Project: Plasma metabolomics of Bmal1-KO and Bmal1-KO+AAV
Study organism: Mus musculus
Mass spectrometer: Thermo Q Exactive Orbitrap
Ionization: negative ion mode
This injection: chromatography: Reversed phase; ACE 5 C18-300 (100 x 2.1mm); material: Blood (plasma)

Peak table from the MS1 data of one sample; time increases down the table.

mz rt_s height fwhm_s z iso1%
411.115 186 1.9e5 3 1 17
110.024 186 1.1e5 5 - -
342.986 186 1.1e5 5 - -
334.097 186 2.7e5 5 1 19
359.109 186 2.6e5 5 1 14
167.046 186 2.4e5 4 1 8
291.071 186 1.5e5 4 - -
306.057 186 1.4e5 5 - -
319.077 186 1.1e5 5 - -
358.058 186 9.8e4 6 - -
343.994 187 3.8e5 1 - -
225.061 187 2.8e5 1 - -
369.007 187 1.4e5 3 - -
301.021 187 1.3e5 3 - -
92.927 187 1.2e5 1 - -
143.035 187 1.2e5 1 - -
167.021 187 1.1e5 1 - -
119.035 187 1.0e5 1 - -
170.943 187 1.0e5 1 - -
238.932 187 9.8e4 1 - -
204.124 187 1.2e5 8 - -
251.067 189 1.8e5 5 1 13
353.048 191 2.3e5 5 1 17
227.078 192 6.6e5 5 - -
94.925 192 7.6e5 1 - -
215.032 192 6.4e5 1 - -
104.953 192 2.8e5 1 - -
217.029 192 1.9e5 1 - -
225.061 192 1.7e5 1 - -
269.087 192 9.0e4 1 - -
360.127 193 2.9e5 6 1 15
202.108 194 6.8e5 6 1 10
189.088 195 3.9e5 5 1 8
217.029 195 2.6e5 1 - -
172.998 195 1.0e5 11 - -
206.007 196 9.3e4 5 1 9
138.019 196 3.9e5 5 - -
227.053 197 1.7e5 10 - -
229.032 197 9.5e4 5 - -
116.071 197 1.3e5 7 1 6
